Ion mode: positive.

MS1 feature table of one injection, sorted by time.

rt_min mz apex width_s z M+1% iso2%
0.71 481.852 5.2e1 4 - - -
0.71 727.845 3.9e1 3 - - -
0.71 123.042 3.9e1 4 - - -
0.71 899.782 3.7e1 3 - - -
0.71 680.824 3.6e1 3 - - -
0.71 872.789 3.5e1 4 - - -
0.71 241.998 3.5e1 4 - - -
0.71 116.988 3.5e1 2 - - -
0.71 446.826 3.0e1 3 - - -
0.71 475.771 2.9e1 4 - - -
0.71 843.801 2.8e1 3 - - -
0.71 272.945 2.6e1 4 - - -
0.71 812.806 2.3e1 4 - - -
0.72 496.904 8.3e1 5 1 52 -
0.72 269.949 8.3e1 4 - - -
0.72 255.942 8.1e1 4 - - -
0.72 411.919 8.0e1 4 - - -
0.72 613.866 8.0e1 3 - - -
0.72 386.919 6.7e1 3 - - -
0.72 452.897 6.4e1 4 - - -
0.72 584.888 6.4e1 4 - - -
0.72 869.804 6.1e1 3 - - -
0.72 141.963 5.6e1 3 - - -
0.72 243.016 5.5e1 4 - - -
0.72 757.821 5.2e1 3 - - -
0.72 645.839 5.0e1 3 - - -
0.72 558.836 4.0e1 3 - - -
0.72 569.834 3.6e1 3 - - -
0.72 110.309 3.1e1 3 - - -
0.72 170.068 3.1e1 5 - - -
0.72 867.824 2.9e1 3 - - -
0.72 468.904 2.7e1 3 - - -
0.72 941.780 2.6e1 4 - - -
0.72 267.927 2.5e1 3 - - -
0.72 105.961 1.7e1 3 - - -
0.73 441.870 8.0e1 4 - - -
0.73 525.899 7.7e1 4 - - -
0.73 483.853 4.6e1 3 - - -
0.73 265.927 3.8e1 3 - - -
0.73 152.038 3.7e1 4 - - -
0.73 682.817 3.6e1 3 - - -
0.73 115.989 3.4e1 4 - - -
0.73 567.845 3.2e1 3 - - -
0.73 470.906 3.1e1 3 - - -
0.73 983.780 1.9e1 4 - - -
0.74 100.025 6.5e1 5 - - -
0.74 117.946 3.9e1 4 - - -
0.74 105.004 3.4e1 4 - - -
0.74 814.778 2.6e1 3 - - -
0.78 546.724 7.3e1 3 - - -
0.79 276.869 7.5e1 3 - - -
0.84 305.134 8.5e1 5 - - -
0.85 120.064 5.0e1 7 - - -
0.85 131.053 5.6e1 4 - - -
0.86 177.062 6.3e1 3 - - -
0.86 388.905 4.7e1 3 - - -
0.86 118.085 4.4e1 2 - - -
0.86 133.061 3.4e1 3 - - -
0.87 203.051 5.5e1 3 - - -
0.92 134.045 6.9e1 11 - - -
0.92 441.098 6.5e1 2 - - -
0.92 1027.348 3.9e1 2 - - -
0.92 133.057 2.7e1 4 - - -
0.92 115.037 2.2e1 5 - - -
0.93 279.046 7.6e1 4 - - -
0.93 527.146 7.5e1 2 - - -
0.93 666.168 7.4e1 2 - - -
0.93 738.150 6.8e1 4 - - -
0.93 364.060 5.9e1 4 - - -
0.93 146.091 5.6e1 2 - - -
0.93 263.094 4.1e1 2 - - -
0.93 1569.454 3.0e1 2 - - -
0.96 799.110 6.4e1 2 - - -
0.96 457.007 3.5e1 2 - - -
0.96 797.113 8.6e1 10 - - -
0.96 314.085 3.3e1 4 - - -
0.97 585.097 7.0e1 3 - - -
0.98 169.012 6.3e1 3 - - -
0.98 625.049 3.9e1 3 - - -
0.99 244.988 7.3e1 4 - - -
0.99 227.014 7.3e1 3 - - -
1.00 518.994 3.2e1 8 - - -
1.00 258.110 2.0e1 3 - - -
1.01 264.016 4.5e1 3 - - -
1.01 174.886 3.2e1 5 - - -
1.01 861.094 2.7e1 4 - - -
1.01 455.104 3.8e1 4 - - -
1.01 861.116 2.9e1 5 - - -
1.02 554.944 2.4e1 6 - - -
1.03 165.052 3.6e1 5 - - -
1.03 495.011 2.9e1 10 - - -
1.04 860.106 2.5e1 4 - - -
1.05 490.172 5.2e1 6 - - -
1.05 723.185 4.7e1 3 - - -
1.06 127.038 3.0e1 13 - - -
1.06 837.122 2.9e1 3 - - -
1.06 707.213 2.4e1 6 - - -
1.06 775.113 2.0e1 4 - - -
1.06 799.097 1.9e1 3 - - -
1.07 396.030 4.4e1 7 - - -
1.07 335.062 2.7e1 6 - - -
1.07 455.009 2.3e1 3 - - -
1.07 433.018 1.7e1 7 - - -
1.08 293.061 2.5e1 3 - - -
1.09 264.018 3.8e1 6 - - -
1.10 265.020 4.5e1 2 - - -
1.10 210.942 2.6e1 9 - - -
1.11 141.957 1.6e1 6 - - -
1.11 189.042 1.6e1 3 - - -
1.12 455.108 2.3e1 4 - - -
1.12 115.041 2.0e1 4 - - -
1.13 321.964 1.8e1 6 - - -
1.15 147.074 3.2e1 3 - - -
1.17 145.045 1.7e1 7 - - -
1.17 205.947 1.6e1 7 - - -
1.18 138.056 2.0e1 10 - - -
1.19 102.055 1.6e1 8 - - -
1.19 143.035 1.6e1 6 - - -
1.21 543.125 7.8e1 5 - - -
1.23 165.052 2.9e1 10 - - -
1.23 189.043 2.4e1 4 - - -
1.23 396.032 2.4e1 7 - - -
1.24 362.997 5.4e1 4 - - -
1.24 277.108 4.0e1 4 - - -
1.26 261.042 2.1e1 7 - - -
1.26 305.996 1.9e1 5 - - -
1.28 115.039 2.2e1 15 - - -
1.28 113.964 1.6e1 10 - - -
1.29 275.989 2.5e1 10 - - -
1.30 111.013 2.3e1 5 - - -
1.31 363.010 1.8e1 4 - - -
1.32 101.024 2.0e1 6 - - -
1.33 217.128 7.7e1 3 - - -
1.33 146.091 7.6e1 4 - - -
1.33 152.058 5.7e1 3 - - -
1.33 386.024 5.4e1 4 - - -
1.33 308.088 4.4e1 3 - - -
1.33 112.050 3.7e1 2 - - -
1.34 124.039 5.5e1 3 - - -
1.34 189.037 2.8e1 6 - - -
1.34 589.057 2.4e1 7 - - -
1.35 393.980 4.1e1 4 - - -
1.35 438.984 3.3e1 4 - - -
1.35 175.022 2.3e1 2 - - -
1.36 185.006 6.3e1 6 - - -
1.37 139.001 6.9e1 4 - - -
1.37 215.013 2.0e1 7 - - -
1.38 230.992 5.0e1 4 - - -
1.38 141.957 2.1e1 4 - - -
1.38 394.969 1.8e1 5 - - -
1.39 165.056 6.2e1 2 - - -
1.40 269.971 2.5e1 2 - - -
1.40 134.042 2.3e1 3 - - -
1.40 408.004 1.7e1 7 - - -
1.41 433.967 1.9e1 4 - - -
1.44 453.962 2.4e1 4 - - -
1.44 435.948 2.3e1 7 - - -
1.45 104.053 5.3e1 6 - - -
1.45 269.970 2.6e1 2 - - -
1.45 308.091 2.3e1 4 - - -
1.45 451.986 1.9e1 5 - - -
1.47 147.075 1.9e1 6 - - -
1.48 141.961 2.1e1 8 - - -
1.49 244.989 3.5e1 7 - - -
1.49 123.008 2.7e1 4 - - -
1.49 189.041 2.4e1 10 - - -
1.50 449.965 7.3e1 4 - - -
1.50 143.033 7.2e1 4 - - -
1.50 462.972 6.4e1 3 - - -
1.50 222.063 6.1e1 4 - - -
1.50 405.984 5.8e1 3 - - -
1.50 421.011 4.4e1 3 - - -
1.51 125.023 7.8e1 4 - - -
1.51 141.018 7.4e1 4 - - -
1.51 450.976 5.5e1 5 - - -
1.51 170.018 2.1e1 5 - - -
1.51 452.993 3.4e1 7 - - -
1.52 407.024 5.7e1 4 - - -
1.52 189.121 3.9e1 3 - - -
1.54 394.989 5.6e1 5 - - -
1.54 175.025 5.6e1 5 - - -
1.54 248.026 2.4e1 4 - - -
1.55 293.572 2.1e1 3 - - -
1.56 130.048 6.8e1 16 - - -
1.56 338.090 4.0e1 4 - - -
1.56 348.064 3.6e1 7 - - -
1.57 229.152 7.1e1 6 - - -
1.57 673.171 5.9e1 5 - - -
1.57 104.106 3.4e1 15 - - -
1.57 175.110 1.6e1 6 - - -
1.58 263.018 2.2e1 4 - - -
1.61 228.970 3.6e1 4 - - -
1.62 166.067 4.4e1 4 - - -
1.62 130.968 2.5e1 11 - - -
1.62 113.961 1.6e1 9 - - -
1.65 143.033 1.6e1 3 - - -
1.66 158.960 3.2e1 5 - - -
1.66 170.079 2.1e1 7 - - -
1.67 127.039 1.6e1 13 - - -
1.67 228.966 4.0e1 5 - - -
